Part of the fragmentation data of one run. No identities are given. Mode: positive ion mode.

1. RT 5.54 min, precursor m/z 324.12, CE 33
#1 m/z=100.05; ab=0.205
#2 m/z=277.30; ab=0.394
#3 m/z=279.46; ab=0.174
#4 m/z=280.28; ab=0.754
#5 m/z=281.17; ab=0.670
#6 m/z=287.36; ab=0.192
#7 m/z=288.43; ab=0.292
#8 m/z=291.12; ab=0.808
#9 m/z=292.30; ab=0.220
#10 m/z=305.41; ab=1.000
#11 m/z=306.45; ab=0.989
#12 m/z=307.34; ab=0.187
#13 m/z=308.30; ab=0.231
#14 m/z=310.45; ab=0.192

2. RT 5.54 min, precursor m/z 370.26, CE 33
#1 m/z=227.19; ab=0.989
#2 m/z=243.24; ab=0.053
#3 m/z=261.30; ab=0.080
#4 m/z=335.28; ab=0.122
#5 m/z=352.60; ab=0.135
#6 m/z=353.30; ab=1.000

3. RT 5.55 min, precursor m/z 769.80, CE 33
#1 m/z=491.36; ab=1.000
#2 m/z=492.39; ab=0.202
#3 m/z=519.44; ab=0.413
#4 m/z=520.37; ab=0.098

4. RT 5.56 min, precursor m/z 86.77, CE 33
#1 m/z=54.93; ab=0.001
#2 m/z=57.08; ab=0.001
#3 m/z=68.94; ab=0.001
#4 m/z=86.82; ab=1.000

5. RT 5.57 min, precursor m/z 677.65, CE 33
#1 m/z=515.52; ab=1.000
#2 m/z=516.55; ab=0.249

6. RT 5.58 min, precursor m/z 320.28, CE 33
#1 m/z=302.42; ab=0.096
#2 m/z=303.07; ab=1.000

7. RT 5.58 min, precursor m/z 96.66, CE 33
#1 m/z=95.78; ab=1.000
#2 m/z=96.94; ab=0.175

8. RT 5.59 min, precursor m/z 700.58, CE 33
#1 m/z=269.12; ab=0.062
#2 m/z=357.26; ab=0.697
#3 m/z=358.40; ab=0.147
#4 m/z=375.14; ab=0.102
#5 m/z=385.28; ab=0.057
#6 m/z=429.28; ab=1.000
#7 m/z=430.43; ab=0.201
#8 m/z=663.77; ab=0.054
#9 m/z=667.63; ab=0.112
#10 m/z=668.56; ab=0.084
#11 m/z=669.88; ab=0.039
#12 m/z=681.41; ab=0.269
#13 m/z=682.64; ab=0.233
#14 m/z=683.47; ab=0.993

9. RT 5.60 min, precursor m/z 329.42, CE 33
#1 m/z=260.12; ab=0.056
#2 m/z=282.41; ab=0.064
#3 m/z=296.59; ab=0.026
#4 m/z=310.51; ab=0.120
#5 m/z=311.33; ab=1.000
#6 m/z=312.44; ab=0.260

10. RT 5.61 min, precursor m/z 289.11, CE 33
#1 m/z=94.98; ab=0.027
#2 m/z=123.10; ab=0.037
#3 m/z=133.02; ab=0.048
#4 m/z=135.07; ab=0.066
#5 m/z=147.21; ab=0.027
#6 m/z=161.11; ab=0.040
#7 m/z=175.13; ab=0.031
#8 m/z=179.07; ab=0.031
#9 m/z=201.12; ab=0.031
#10 m/z=215.20; ab=0.055
#11 m/z=229.14; ab=0.030
#12 m/z=231.19; ab=0.241
#13 m/z=245.28; ab=0.093
#14 m/z=271.25; ab=1.000

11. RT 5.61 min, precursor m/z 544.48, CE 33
#1 m/z=485.36; ab=1.000
#2 m/z=486.40; ab=0.182

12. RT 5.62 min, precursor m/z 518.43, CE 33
#1 m/z=459.38; ab=1.000
#2 m/z=460.39; ab=0.144

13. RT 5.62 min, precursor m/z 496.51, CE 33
#1 m/z=183.99; ab=0.334
#2 m/z=259.32; ab=0.045
#3 m/z=478.53; ab=1.000
#4 m/z=479.58; ab=0.103

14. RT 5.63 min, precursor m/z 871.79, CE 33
#1 m/z=533.46; ab=0.532
#2 m/z=534.45; ab=0.159
#3 m/z=592.71; ab=0.253
#4 m/z=593.51; ab=1.000
#5 m/z=594.48; ab=0.273

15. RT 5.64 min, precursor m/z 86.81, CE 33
#1 m/z=54.91; ab=0.001
#2 m/z=56.95; ab=0.001
#3 m/z=58.91; ab=0.001
#4 m/z=70.04; ab=0.001
#5 m/z=86.85; ab=1.000

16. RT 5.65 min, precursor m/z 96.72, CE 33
#1 m/z=95.80; ab=1.000
#2 m/z=96.92; ab=0.183

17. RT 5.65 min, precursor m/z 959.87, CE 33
#1 m/z=519.49; ab=0.071
#2 m/z=520.55; ab=0.022
#3 m/z=681.54; ab=1.000
#4 m/z=682.53; ab=0.276
#5 m/z=797.69; ab=0.058
#6 m/z=798.69; ab=0.023

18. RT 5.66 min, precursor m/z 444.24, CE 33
#1 m/z=261.11; ab=0.244
#2 m/z=319.36; ab=0.112
#3 m/z=377.08; ab=0.130
#4 m/z=399.20; ab=0.115
#5 m/z=401.22; ab=0.131
#6 m/z=415.40; ab=0.162
#7 m/z=416.46; ab=0.433
#8 m/z=417.46; ab=0.377
#9 m/z=425.41; ab=0.418
#10 m/z=426.66; ab=0.478
#11 m/z=427.34; ab=1.000
#12 m/z=428.41; ab=0.174
#13 m/z=429.36; ab=0.379
#14 m/z=430.41; ab=0.667

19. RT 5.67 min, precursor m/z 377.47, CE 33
#1 m/z=160.87; ab=0.090
#2 m/z=195.25; ab=0.116
#3 m/z=199.08; ab=0.113
#4 m/z=251.27; ab=0.091
#5 m/z=309.15; ab=0.089
#6 m/z=321.28; ab=0.090
#7 m/z=330.93; ab=0.156
#8 m/z=332.51; ab=0.201
#9 m/z=339.06; ab=0.112
#10 m/z=341.52; ab=0.097
#11 m/z=344.38; ab=0.119
#12 m/z=345.33; ab=0.236
#13 m/z=359.25; ab=1.000
#14 m/z=360.23; ab=0.347

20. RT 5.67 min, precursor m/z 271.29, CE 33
#1 m/z=119.07; ab=0.166
#2 m/z=134.84; ab=0.164
#3 m/z=147.02; ab=0.323
#4 m/z=149.10; ab=0.196
#5 m/z=159.12; ab=0.310
#6 m/z=161.16; ab=0.283
#7 m/z=163.10; ab=0.215
#8 m/z=173.07; ab=0.599
#9 m/z=174.99; ab=0.240
#10 m/z=187.12; ab=0.366
#11 m/z=189.07; ab=0.304
#12 m/z=201.08; ab=0.652
#13 m/z=215.20; ab=1.000
#14 m/z=229.07; ab=0.379

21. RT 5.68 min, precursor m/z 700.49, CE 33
#1 m/z=269.07; ab=0.026
#2 m/z=357.31; ab=0.277
#3 m/z=358.37; ab=0.036
#4 m/z=375.12; ab=0.056
#5 m/z=411.38; ab=0.023
#6 m/z=429.43; ab=0.669
#7 m/z=430.45; ab=0.124
#8 m/z=451.58; ab=0.031
#9 m/z=491.57; ab=0.121
#10 m/z=497.63; ab=0.022
#11 m/z=669.66; ab=0.116
#12 m/z=681.08; ab=0.112
#13 m/z=681.76; ab=0.114
#14 m/z=683.33; ab=1.000

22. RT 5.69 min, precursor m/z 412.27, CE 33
#1 m/z=282.99; ab=0.068
#2 m/z=338.93; ab=1.000
#3 m/z=394.85; ab=0.021

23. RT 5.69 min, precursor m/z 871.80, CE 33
#1 m/z=533.42; ab=0.540
#2 m/z=534.45; ab=0.146
#3 m/z=561.54; ab=0.021
#4 m/z=592.68; ab=0.215
#5 m/z=593.55; ab=1.000
#6 m/z=594.52; ab=0.310

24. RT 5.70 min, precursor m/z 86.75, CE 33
#1 m/z=86.02; ab=0.086
#2 m/z=86.89; ab=1.000

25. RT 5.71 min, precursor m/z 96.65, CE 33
#1 m/z=78.99; ab=0.005
#2 m/z=96.94; ab=1.000

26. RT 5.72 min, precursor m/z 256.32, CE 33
#1 m/z=85.04; ab=0.063
#2 m/z=87.91; ab=1.000
#3 m/z=94.88; ab=0.071
#4 m/z=96.97; ab=0.091
#5 m/z=101.96; ab=0.901
#6 m/z=116.00; ab=0.421
#7 m/z=130.16; ab=0.300
#8 m/z=135.03; ab=0.102
#9 m/z=144.07; ab=0.169
#10 m/z=158.22; ab=0.207
#11 m/z=172.16; ab=0.173
#12 m/z=186.17; ab=0.185
#13 m/z=200.22; ab=0.121
#14 m/z=214.35; ab=0.111

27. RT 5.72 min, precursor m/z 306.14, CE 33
#1 m/z=119.10; ab=0.024
#2 m/z=123.10; ab=0.035
#3 m/z=147.10; ab=0.027
#4 m/z=177.16; ab=0.024
#5 m/z=179.12; ab=0.065
#6 m/z=205.25; ab=0.078
#7 m/z=215.10; ab=0.170
#8 m/z=229.34; ab=0.025
#9 m/z=231.26; ab=0.055
#10 m/z=233.20; ab=0.248
#11 m/z=261.28; ab=0.028
#12 m/z=271.30; ab=0.420
#13 m/z=288.21; ab=0.028
#14 m/z=289.31; ab=1.000

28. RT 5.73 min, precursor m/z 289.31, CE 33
#1 m/z=135.16; ab=0.040
#2 m/z=149.07; ab=0.045
#3 m/z=177.16; ab=0.047
#4 m/z=179.11; ab=0.066
#5 m/z=187.05; ab=0.040
#6 m/z=201.28; ab=0.043
#7 m/z=205.22; ab=0.068
#8 m/z=215.12; ab=0.133
#9 m/z=229.23; ab=0.048
#10 m/z=231.39; ab=0.081
#11 m/z=233.14; ab=0.138
#12 m/z=245.08; ab=0.064
#13 m/z=261.33; ab=0.054
#14 m/z=271.32; ab=1.000

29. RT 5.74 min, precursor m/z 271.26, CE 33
#1 m/z=118.93; ab=0.183
#2 m/z=135.14; ab=0.164
#3 m/z=147.20; ab=0.262
#4 m/z=148.98; ab=0.178
#5 m/z=159.07; ab=0.336
#6 m/z=161.03; ab=0.248
#7 m/z=163.07; ab=0.207
#8 m/z=173.17; ab=0.574
#9 m/z=175.27; ab=0.196
#10 m/z=187.13; ab=0.411
#11 m/z=189.14; ab=0.288
#12 m/z=201.18; ab=0.578
#13 m/z=215.12; ab=1.000
#14 m/z=229.20; ab=0.360

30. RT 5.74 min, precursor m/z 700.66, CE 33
#1 m/z=357.33; ab=0.097
#2 m/z=359.35; ab=0.022
#3 m/z=429.41; ab=0.178
#4 m/z=430.36; ab=0.033
#5 m/z=681.35; ab=0.042
#6 m/z=682.65; ab=0.106
#7 m/z=683.54; ab=1.000

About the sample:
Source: Nicotiana tabacum
Strain: White Burley
Material: leaf
Method: LC-MS positive ion mode, Thermo LTQ
Project: M-CMV infected Nicotiana tabacum
